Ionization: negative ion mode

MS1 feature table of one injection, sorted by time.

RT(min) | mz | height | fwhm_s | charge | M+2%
1.74 | 980.887 | 1.3e1 | 5 | - | -
1.74 | 1249.131 | 8.1e0 | 3 | - | -
1.74 | 1243.012 | 8.1e0 | 5 | - | -
1.75 | 697.137 | 2.8e1 | 3 | - | -
1.75 | 152.895 | 2.2e1 | 7 | - | -
1.75 | 192.000 | 1.4e1 | 6 | - | -
1.76 | 388.337 | 6.1e0 | 4 | - | -
1.77 | 168.891 | 1.1e1 | 3 | - | -
1.78 | 1097.371 | 1.4e1 | 3 | 1 | -
1.80 | 128.037 | 3.0e1 | 4 | - | -
1.80 | 102.055 | 6.5e0 | 5 | - | -
1.81 | 188.055 | 1.3e1 | 4 | - | -
1.82 | 403.076 | 1.2e1 | 4 | - | -
1.82 | 116.925 | 1.1e1 | 4 | - | -
1.82 | 111.010 | 8.1e0 | 6 | - | -
1.82 | 272.090 | 7.1e0 | 5 | - | -
1.84 | 102.949 | 1.7e1 | 9 | - | -
1.84 | 1178.349 | 7.0e0 | 6 | - | -
1.84 | 161.047 | 6.1e0 | 5 | - | -
1.84 | 307.010 | 6.1e0 | 3 | - | -
1.85 | 120.999 | 9.5e0 | 7 | - | -
1.86 | 935.305 | 2.5e1 | 4 | - | -
1.86 | 816.133 | 7.1e0 | 4 | - | -
1.87 | 383.115 | 1.4e1 | 4 | - | -
1.88 | 1098.397 | 3.0e0 | 4 | - | -
1.89 | 436.036 | 2.9e1 | 4 | - | -
1.89 | 180.069 | 3.5e1 | 4 | - | -
1.89 | 172.956 | 2.0e1 | 4 | - | -
1.89 | 927.272 | 7.1e0 | 4 | - | -
1.90 | 117.020 | 1.8e1 | 5 | - | -
1.90 | 128.964 | 1.2e1 | 3 | - | -
1.91 | 664.061 | 4.0e1 | 5 | - | -
1.91 | 330.122 | 8.1e0 | 4 | - | -
1.91 | 895.280 | 7.9e0 | 5 | - | -
1.93 | 326.115 | 3.9e1 | 3 | - | -
1.93 | 548.994 | 1.2e1 | 5 | - | -
1.95 | 1241.396 | 3.1e1 | 2 | - | -
1.95 | 514.165 | 1.8e1 | 5 | - | -
1.96 | 178.052 | 3.4e1 | 4 | - | -
1.97 | 516.175 | 2.7e1 | 3 | - | -
1.97 | 341.113 | 1.5e1 | 4 | - | -
1.98 | 130.091 | 1.4e1 | 4 | - | -
1.99 | 612.153 | 2.4e1 | 3 | - | -
1.99 | 1007.818 | 1.4e1 | 5 | - | -
2.00 | 103.922 | 1.3e1 | 5 | - | -
2.00 | 502.956 | 1.1e1 | 5 | - | -
2.00 | 1160.866 | 2.3e1 | 7 | 1 | -
2.00 | 1080.341 | 6.1e0 | 3 | - | -
2.00 | 104.931 | 3.9e0 | 5 | - | -
2.01 | 295.111 | 2.6e1 | 3 | - | -
2.01 | 700.133 | 1.6e1 | 4 | - | -
2.01 | 390.033 | 1.3e1 | 4 | - | -
2.03 | 102.950 | 1.5e1 | 18 | - | -
2.04 | 1548.498 | 9.1e0 | 3 | - | -
2.05 | 161.050 | 2.4e1 | 4 | - | -
2.05 | 779.252 | 1.6e1 | 3 | - | -
2.05 | 665.053 | 6.1e0 | 4 | - | -
2.06 | 1007.306 | 2.4e1 | 10 | - | -
2.06 | 130.091 | 2.1e1 | 3 | - | -
2.06 | 113.026 | 1.5e1 | 9 | - | -
2.06 | 1547.464 | 1.0e1 | 4 | - | -
2.06 | 132.872 | 8.1e0 | 4 | - | -
2.06 | 1466.464 | 1.1e1 | 3 | 1 | -
2.06 | 190.922 | 5.1e0 | 6 | - | -
2.07 | 1313.905 | 1.2e1 | 6 | - | -
2.09 | 173.877 | 7.5e0 | 6 | - | -
2.11 | 646.192 | 2.3e1 | 4 | - | -
2.12 | 1385.421 | 1.8e1 | 6 | 1 | -
2.13 | 500.971 | 3.9e1 | 3 | - | -
2.13 | 408.016 | 8.9e0 | 5 | - | -
2.13 | 1538.959 | 8.1e0 | 6 | - | -
2.13 | 1539.506 | 8.1e0 | 3 | - | -
2.14 | 1692.532 | 8.5e0 | 5 | - | -
2.16 | 1232.894 | 1.0e1 | 4 | - | -
2.16 | 210.957 | 3.0e0 | 7 | - | -
2.16 | 730.135 | 4.1e0 | 5 | - | -
2.17 | 1014.314 | 7.1e0 | 4 | - | -
2.17 | 1692.028 | 7.1e0 | 8 | - | -
2.18 | 341.097 | 3.0e1 | 5 | - | -
2.18 | 1845.599 | 6.1e0 | 7 | - | -
2.20 | 565.057 | 1.8e1 | 8 | - | -
2.20 | 101.027 | 6.1e0 | 5 | - | -
2.22 | 436.040 | 3.7e1 | 4 | - | -
2.22 | 210.957 | 3.0e0 | 7 | - | -
2.22 | 611.146 | 2.4e1 | 5 | - | -
2.23 | 116.933 | 1.4e1 | 5 | - | -
2.24 | 388.037 | 3.3e1 | 5 | - | -
2.26 | 229.025 | 9.1e0 | 4 | - | -
2.27 | 787.050 | 2.7e1 | 5 | - | -
2.27 | 345.915 | 3.1e1 | 7 | - | -
2.27 | 168.895 | 2.2e1 | 4 | - | -
2.28 | 1157.110 | 3.3e1 | 4 | 1 | -
2.28 | 145.054 | 3.1e1 | 3 | - | -
2.28 | 1182.071 | 2.9e1 | 3 | - | -
2.28 | 1163.189 | 2.6e1 | 4 | - | -
2.28 | 792.138 | 2.5e1 | 5 | - | -
2.28 | 128.934 | 2.1e1 | 3 | - | -
2.28 | 132.032 | 1.9e1 | 3 | - | -
2.28 | 1518.171 | 1.4e1 | 4 | - | -
2.28 | 115.025 | 1.3e1 | 3 | - | -
